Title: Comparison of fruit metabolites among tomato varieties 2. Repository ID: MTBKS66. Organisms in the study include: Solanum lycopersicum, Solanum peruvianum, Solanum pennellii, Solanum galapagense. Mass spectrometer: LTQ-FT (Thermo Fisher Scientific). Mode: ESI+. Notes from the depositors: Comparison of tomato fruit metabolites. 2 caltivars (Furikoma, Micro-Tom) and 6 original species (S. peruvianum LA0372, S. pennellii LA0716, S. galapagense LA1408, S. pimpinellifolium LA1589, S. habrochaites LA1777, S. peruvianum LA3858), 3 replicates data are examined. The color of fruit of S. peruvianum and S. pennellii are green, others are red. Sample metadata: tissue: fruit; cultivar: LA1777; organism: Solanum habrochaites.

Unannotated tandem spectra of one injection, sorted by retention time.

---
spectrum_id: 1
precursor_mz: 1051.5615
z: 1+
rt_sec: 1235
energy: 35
x: [414.405, 415.459, 432.403, 433.402, 510.511, 511.360, 529.375, 558.305, 559.328, 576.405, 577.547, 594.396, 595.383, 756.737, 757.509, 889.448, 901.456, 918.537, 919.502, 1015.270, 1032.969, 1033.583]
intensity: [10, 8, 74, 73, 7, 11, 6, 6, 13, 4, 8, 37, 41, 10, 16, 18, 5, 7, 27, 10, 24, 100]

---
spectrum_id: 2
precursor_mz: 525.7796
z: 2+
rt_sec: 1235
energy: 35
x: [163.051, 259.323, 277.210, 306.208, 391.081, 421.312, 428.930, 429.766, 471.383, 480.282, 481.565, 482.529, 490.094, 493.094, 507.188, 508.230, 509.924, 516.608, 640.711, 641.332, 721.351, 722.549]
intensity: [9, 9, 7, 8, 6, 16, 10, 7, 10, 21, 15, 15, 21, 7, 29, 37, 11, 14, 9, 10, 100, 11]

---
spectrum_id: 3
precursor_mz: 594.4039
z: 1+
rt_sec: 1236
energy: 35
x: [255.248, 257.218, 273.298, 369.409, 386.406, 435.195, 548.497, 576.402]
intensity: [100, 3, 24, 4, 6, 27, 7, 27]

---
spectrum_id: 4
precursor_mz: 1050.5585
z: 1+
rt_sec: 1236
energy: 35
x: [396.436, 414.361, 432.473, 510.437, 528.471, 540.449, 558.498, 576.330, 594.383, 726.375, 756.365, 870.474, 888.449, 900.495, 918.503, 1014.497, 1031.977, 1032.602]
intensity: [4, 15, 77, 7, 5, 3, 10, 14, 49, 4, 18, 4, 14, 4, 21, 12, 9, 100]

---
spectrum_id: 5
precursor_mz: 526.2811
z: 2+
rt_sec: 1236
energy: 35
x: [350.350, 362.376, 363.648, 397.276, 427.384, 429.335, 435.981, 439.282, 451.333, 456.240, 477.908, 478.881, 481.398, 482.270, 490.264, 508.154, 509.278, 510.145, 517.193, 578.562, 721.750, 722.744]
intensity: [13, 11, 29, 28, 13, 10, 23, 14, 21, 21, 9, 14, 13, 25, 73, 100, 17, 23, 46, 18, 27, 13]

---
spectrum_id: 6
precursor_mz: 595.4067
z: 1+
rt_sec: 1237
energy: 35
x: [173.068, 255.188, 256.296, 273.214, 274.325, 351.324, 369.419, 370.440, 387.420, 389.319, 397.450, 415.458, 433.319, 435.382, 436.349, 549.399, 559.292, 560.439, 577.335, 578.403]
intensity: [3, 95, 100, 20, 24, 7, 4, 5, 7, 8, 5, 10, 5, 17, 31, 9, 9, 6, 96, 3]

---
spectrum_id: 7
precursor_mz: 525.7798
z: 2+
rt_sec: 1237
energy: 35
x: [259.147, 277.096, 308.563, 363.302, 367.180, 397.388, 421.666, 427.276, 436.283, 438.729, 444.250, 465.149, 480.967, 490.355, 493.798, 507.062, 508.226, 517.002, 602.573, 721.042, 721.775, 722.815]
intensity: [25, 26, 15, 87, 16, 28, 22, 23, 23, 15, 34, 20, 27, 27, 29, 93, 100, 34, 15, 74, 40, 21]

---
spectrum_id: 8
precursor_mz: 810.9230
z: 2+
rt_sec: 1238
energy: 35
x: [308.315, 666.081, 666.996, 679.771, 680.413, 681.090, 722.293, 722.941, 727.595, 736.549, 737.396, 788.141, 793.168, 794.073, 1065.407, 1066.449, 1164.530, 1165.462, 1221.420, 1222.542]
intensity: [3, 16, 4, 28, 24, 5, 9, 5, 4, 100, 13, 19, 6, 4, 8, 5, 19, 11, 8, 4]

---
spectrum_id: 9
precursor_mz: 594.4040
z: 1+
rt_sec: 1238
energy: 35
x: [255.223, 273.249, 351.315, 386.352, 435.224, 558.413, 576.386]
intensity: [53, 12, 7, 3, 13, 10, 100]

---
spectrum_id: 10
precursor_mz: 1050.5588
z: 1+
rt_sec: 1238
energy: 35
x: [414.366, 432.346, 576.496, 594.412, 918.429, 1014.543, 1032.476]
intensity: [6, 8, 5, 5, 4, 13, 100]

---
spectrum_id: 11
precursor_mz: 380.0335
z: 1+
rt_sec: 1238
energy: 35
x: [311.916]
intensity: [100]

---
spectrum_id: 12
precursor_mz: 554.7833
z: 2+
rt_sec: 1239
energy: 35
x: [347.224, 383.127, 393.228, 425.113, 440.028, 449.054, 455.356, 456.437, 458.336, 458.954, 473.370, 474.372, 483.488, 509.219, 511.392, 518.323, 536.268, 537.225, 538.098, 546.333, 548.250, 691.359]
intensity: [50, 20, 17, 23, 20, 23, 20, 17, 31, 18, 29, 21, 27, 38, 17, 26, 100, 82, 36, 19, 18, 45]
